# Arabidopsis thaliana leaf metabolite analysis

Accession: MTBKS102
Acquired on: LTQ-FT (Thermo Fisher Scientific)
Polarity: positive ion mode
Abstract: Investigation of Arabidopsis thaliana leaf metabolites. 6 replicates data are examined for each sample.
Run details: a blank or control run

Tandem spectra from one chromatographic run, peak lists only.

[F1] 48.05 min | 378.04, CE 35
major	310.02; 309.20
moderate	307.97; 311.11

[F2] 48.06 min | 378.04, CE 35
major	310.01; 309.18; 307.99
moderate	310.97

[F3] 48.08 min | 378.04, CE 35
major	309.94
moderate	309.07; 307.96; 310.92

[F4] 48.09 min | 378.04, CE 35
major	310.00; 307.94; 309.21
moderate	311.08

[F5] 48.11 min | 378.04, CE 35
major	309.99; 309.18
moderate	307.97; 310.98

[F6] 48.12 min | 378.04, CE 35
major	310.00; 309.22
moderate	310.98; 307.98

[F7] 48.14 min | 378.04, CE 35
major	309.95; 307.95
moderate	308.96; 311.02

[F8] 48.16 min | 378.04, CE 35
major	309.98; 309.10
moderate	311.09; 307.95

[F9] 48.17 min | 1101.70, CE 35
major	665.24; 1043.43; 1083.58; 647.26
moderate	666.40; 485.28; 892.27; 486.31; 1084.66; 607.40; 1044.42; 339.25
minor	632.31; 874.16; 893.49; 648.33; 834.23; 970.73

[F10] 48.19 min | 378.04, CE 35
major	309.96; 309.11
moderate	307.97; 310.96

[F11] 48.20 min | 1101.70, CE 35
major	665.22; 1043.38; 666.33; 647.27; 1083.64
moderate	892.35; 485.23; 1084.62; 607.24; 486.17; 648.41; 859.29; 834.30; 1044.51
minor	891.17; 632.28; 1082.96; 608.29

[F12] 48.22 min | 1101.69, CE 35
major	665.26; 1043.36; 1083.49; 647.20
moderate	666.41; 485.30; 1084.65; 892.36; 607.22; 486.25; 339.20; 632.31; 891.59; 834.29
minor	514.35; 1044.54; 504.15; 648.27

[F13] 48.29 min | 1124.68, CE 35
major	1065.62; 1066.63; 1105.69; 1067.59
moderate	1106.65; 1107.67; 994.64; 995.61
minor	1095.62; 1037.61; 1038.59; 1096.65; 948.59

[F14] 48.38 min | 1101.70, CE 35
major	665.23; 1043.38; 1083.44; 647.30; 666.25
moderate	1084.57; 892.33; 486.26; 485.25; 648.44; 607.28; 891.41; 339.09
minor	1044.41; 504.28; 834.12; 514.13; 859.59

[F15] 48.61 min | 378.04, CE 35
major	310.00; 309.19
moderate	308.02; 310.97

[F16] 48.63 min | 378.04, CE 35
major	310.01; 309.19
moderate	311.09; 307.98

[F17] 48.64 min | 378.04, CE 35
major	310.01; 309.19
moderate	307.97; 311.00

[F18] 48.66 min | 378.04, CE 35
major	309.95
moderate	307.93; 308.95; 310.93

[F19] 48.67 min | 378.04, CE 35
major	309.94
moderate	308.99; 311.04; 308.01

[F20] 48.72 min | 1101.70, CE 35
major	665.23; 1043.39; 1083.54; 666.23; 647.25
moderate	892.47; 485.27; 1084.66; 607.33; 1044.52; 486.22; 859.44; 648.34; 339.05; 891.50
minor	834.36; 1082.63; 504.42

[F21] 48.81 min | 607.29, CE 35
major	547.26; 548.24; 395.18
moderate	396.18; 575.28; 549.29
minor	579.38; 363.13; 576.30

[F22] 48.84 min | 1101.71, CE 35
major	665.27; 1043.37; 1083.53; 647.27; 666.33
moderate	485.20; 892.34; 607.38; 1084.59; 486.18; 648.30; 834.01; 1044.30; 339.08
minor	745.30; 504.31; 859.44; 1073.56

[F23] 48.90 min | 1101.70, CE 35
major	665.29; 1043.45; 1083.55; 647.19; 666.34
moderate	892.30; 485.17; 607.39; 1084.53; 486.21; 1044.43; 891.39; 648.33; 339.10; 536.45; 834.39
minor	391.19; 632.35

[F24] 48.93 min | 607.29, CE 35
major	547.28; 548.26; 395.18
moderate	396.21; 575.33
minor	363.30; 549.27; 576.32

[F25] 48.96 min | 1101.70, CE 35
major	665.22; 1043.40; 666.25; 1083.50; 647.30
moderate	1084.57; 892.45; 485.25; 607.33; 1044.53; 486.28; 339.14; 648.39; 745.35
minor	504.18; 834.46; 598.42; 891.27

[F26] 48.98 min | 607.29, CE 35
major	547.27; 548.28; 395.19
moderate	396.31; 575.32
minor	363.20; 549.24; 576.36; 579.25

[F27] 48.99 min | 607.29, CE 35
major	547.30; 548.26; 395.10
moderate	575.25
minor	396.14; 549.38; 363.23; 576.22

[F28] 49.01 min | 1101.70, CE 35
major	665.30; 1043.40; 666.28; 647.22; 1083.62
moderate	892.29; 485.32; 486.31; 607.31; 1084.60; 648.39; 339.29; 891.45
minor	1044.57; 632.22; 1082.96; 859.47; 504.19

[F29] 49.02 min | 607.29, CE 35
major	547.25; 548.26; 395.20
moderate	575.31; 396.20
minor	549.21; 363.18; 579.25; 576.40

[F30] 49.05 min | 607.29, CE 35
major	547.29; 548.29; 395.17
moderate	396.26; 575.30
minor	549.35; 363.11; 576.24; 473.23

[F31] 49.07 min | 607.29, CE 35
major	547.23; 548.27; 395.21
moderate	396.21; 575.21
minor	549.30; 363.13; 579.28; 473.28; 576.24

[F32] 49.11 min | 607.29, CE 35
major	547.22; 548.25; 395.18
moderate	575.23; 396.19
minor	549.28; 363.12; 576.20

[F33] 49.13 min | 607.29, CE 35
major	547.30; 548.28; 395.19
moderate	575.22
minor	396.22; 549.27; 579.41; 363.22; 519.21; 473.23; 576.22

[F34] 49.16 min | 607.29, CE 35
major	547.24; 548.23; 395.21
moderate	396.25; 575.16
minor	549.29; 576.23; 363.24; 473.21

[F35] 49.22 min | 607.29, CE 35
major	547.24; 548.31; 395.22
moderate	575.26; 396.22
minor	549.30; 473.34; 363.13

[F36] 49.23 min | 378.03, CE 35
major	310.01; 309.21
moderate	310.98; 308.00

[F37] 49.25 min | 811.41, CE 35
major	736.97; 736.31; 680.47; 679.73; 788.11
moderate	666.03; 722.57; 793.35; 801.71; 737.92; 789.29; 723.54; 681.36
minor	794.46; 456.22; 728.59; 727.50; 802.52

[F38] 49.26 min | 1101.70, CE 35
major	665.31; 1043.40; 1083.42; 647.28
moderate	666.30; 892.45; 1084.51; 485.31; 486.23; 607.37; 1044.49; 339.17
minor	891.54; 834.48; 648.35; 514.22; 504.36; 632.30

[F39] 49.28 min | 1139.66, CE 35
major	1081.55; 1082.60; 1121.63; 1122.64
moderate	1079.60
minor	1111.59; 1010.59; 1083.59; 1053.61; 609.18; 1119.83; 1112.54

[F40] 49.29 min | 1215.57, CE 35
major	607.23
moderate	547.23; 608.24
minor	609.34; 433.31; 461.34

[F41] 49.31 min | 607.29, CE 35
major	547.29; 548.33; 395.22
moderate	575.29; 396.32
minor	549.44; 579.36; 363.23; 576.40; 473.17

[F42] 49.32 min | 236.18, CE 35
major	86.23
moderate	87.30

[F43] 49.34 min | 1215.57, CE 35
major	607.28
moderate	547.23; 608.22
minor	609.35

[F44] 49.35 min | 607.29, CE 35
major	547.28; 548.24
moderate	395.21; 575.27
minor	396.24; 549.33; 579.24; 576.30

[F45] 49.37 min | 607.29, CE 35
major	547.26; 548.30; 395.15
moderate	575.28
minor	396.29; 549.35; 579.33; 576.28; 363.25

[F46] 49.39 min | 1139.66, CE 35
major	1081.57; 1082.60; 1121.68; 1122.69
moderate	1079.58; 1120.98
minor	1083.70; 1010.59; 1053.60; 1111.73; 1119.64; 609.20

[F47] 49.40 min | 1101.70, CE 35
major	665.27; 1043.39; 1083.49; 666.23
moderate	647.28; 1084.68; 485.35; 607.34; 892.42; 891.52; 486.24; 648.46; 1044.38
minor	504.35; 339.14; 834.42; 859.38; 536.11

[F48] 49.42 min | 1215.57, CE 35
major	607.33
moderate	547.31; 608.37
minor	609.40; 461.26

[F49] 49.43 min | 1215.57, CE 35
major	607.28
moderate	547.25; 608.22
minor	609.31

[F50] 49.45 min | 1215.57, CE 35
major	607.24
moderate	547.28; 608.37
minor	609.44; 461.36

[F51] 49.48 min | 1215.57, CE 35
major	607.32
moderate	547.30; 608.32
minor	609.30

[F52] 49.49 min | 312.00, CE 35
major	246.05; 284.02; 269.91; 281.96; 283.09; 247.07; 248.04; 204.05; 268.93
moderate	285.02; 210.16; 245.08; 267.88; 243.97; 211.21; 206.11; 249.04; 209.18

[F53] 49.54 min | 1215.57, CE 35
major	607.30
moderate	547.29; 608.25
minor	609.27

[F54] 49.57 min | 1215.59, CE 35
major	607.30
moderate	547.26; 608.29
minor	609.36; 461.33

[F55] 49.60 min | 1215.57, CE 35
major	607.30
moderate	547.30; 608.29
minor	609.33

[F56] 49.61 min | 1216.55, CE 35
major	607.26; 608.27
moderate	547.27
minor	609.21; 433.35; 461.36; 548.22

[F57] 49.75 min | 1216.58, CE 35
major	607.28; 608.29
moderate	547.26
minor	609.22; 461.22; 548.33

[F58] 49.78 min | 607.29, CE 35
major	547.24; 548.22; 395.20
moderate	575.22
minor	396.32; 549.31; 579.22; 576.30

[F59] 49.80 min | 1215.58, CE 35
major	607.26
moderate	547.37; 608.24
minor	609.23; 461.22

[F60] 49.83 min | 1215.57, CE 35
major	607.26
moderate	547.23; 608.20
minor	609.28
